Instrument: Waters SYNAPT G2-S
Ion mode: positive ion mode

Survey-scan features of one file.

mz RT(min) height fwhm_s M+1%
172.977 6.00 6.9e2 94 -
110.060 6.00 4.0e2 71 -
236.167 6.13 7.0e3 36 -
104.071 6.13 2.6e3 36 -
125.987 6.13 2.6e3 165 -
171.120 6.13 7.2e2 21 -
141.984 6.13 5.9e2 65 -
176.931 6.13 4.4e2 44 -
833.212 6.61 6.7e4 30 -
822.800 6.74 8.4e4 22 -
977.011 6.74 6.4e4 36 -
937.605 6.74 2.8e4 30 -
937.546 6.74 2.5e4 30 -
875.231 6.74 1.5e4 30 -
765.051 6.74 9.4e3 44 -
1015.886 7.24 7.4e3 59 -
964.703 7.35 8.9e3 44 -
999.362 7.61 9.1e3 36 -
350.254 8.46 8.9e3 43 -
113.964 8.46 1.9e3 58 -
184.885 8.69 1.6e3 29 -
125.987 8.94 1.8e3 58 -
115.965 8.94 1.4e3 58 -
229.141 8.94 1.4e3 43 -
590.889 9.07 1.0e4 44 -
571.355 9.07 9.1e3 29 -
141.959 9.07 9.4e2 35 -
641.923 9.18 2.4e4 29 -
369.351 9.18 9.1e3 52 33
696.415 9.18 5.4e3 43 -
279.093 9.18 1.8e3 58 -
544.338 9.30 2.9e4 23 57
714.966 9.30 1.8e4 51 73
570.354 9.30 6.6e3 37 -
567.371 9.30 5.9e3 43 -
606.386 9.30 4.6e3 22 -
597.370 9.30 2.8e3 22 -
626.918 9.43 4.9e4 29 -
629.392 9.43 3.0e4 52 -
670.941 9.43 2.9e4 45 -
692.953 9.43 1.7e4 51 -
673.423 9.43 1.7e4 23 -
725.432 9.43 6.6e3 51 -
829.507 9.43 2.2e3 29 -
540.318 9.43 2.2e3 29 -
478.328 9.56 4.1e4 29 -
699.964 9.56 3.9e4 29 -
680.429 9.56 2.0e4 29 -
743.986 9.56 1.8e4 52 -
549.331 9.56 1.5e4 29 -
765.999 9.56 1.1e4 37 -
755.472 9.56 5.1e3 22 -
843.526 9.56 3.3e3 37 -
740.436 9.56 3.1e3 36 -
636.401 9.67 3.8e4 65 -
658.916 9.67 1.9e4 29 -
647.427 9.67 9.6e3 36 -
775.987 9.67 7.2e3 36 -
145.123 9.67 6.8e3 65 -
203.164 9.67 5.3e3 67 -
189.149 9.67 4.3e3 59 -
131.107 9.67 3.2e3 74 -
281.184 9.67 2.7e3 59 -
687.439 9.79 3.1e4 29 -
728.983 9.79 2.8e4 29 -
665.426 9.79 2.2e4 23 -
753.473 9.79 9.7e3 44 -
159.138 9.79 8.5e3 67 -
711.449 9.79 4.2e3 96 -
697.434 9.79 3.0e3 51 -
857.541 9.79 2.8e3 37 -
205.143 9.79 2.5e3 87 -
115.112 9.79 2.3e3 59 -
141.984 9.79 2.0e3 124 -
780.016 9.92 1.6e4 37 -
703.573 9.92 1.2e4 59 46
649.421 9.92 1.1e4 45 -
632.423 9.92 9.6e3 30 -
782.495 9.92 7.1e3 45 -
769.480 9.92 6.9e3 44 -
782.567 10.05 8.3e4 51 44
640.409 10.05 4.6e4 37 -
692.468 10.05 3.2e4 51 -
684.436 10.05 3.1e4 44 -
672.433 10.05 2.4e4 44 -
728.463 10.05 1.9e4 30 30
577.372 10.05 1.8e4 30 -
705.473 10.05 1.7e4 30 -
716.461 10.05 1.4e4 30 -
569.332 10.05 1.3e4 36 -
662.451 10.05 1.2e4 30 -
811.520 10.05 6.5e3 37 -
610.398 10.05 6.1e3 45 -
808.581 10.16 2.3e4 81 44
634.414 10.16 9.3e3 37 -
656.431 10.16 8.3e3 22 -
767.491 10.16 8.2e3 36 -
786.504 10.16 3.7e3 51 -
524.370 10.29 1.5e5 28 -
679.442 10.29 1.6e4 36 -
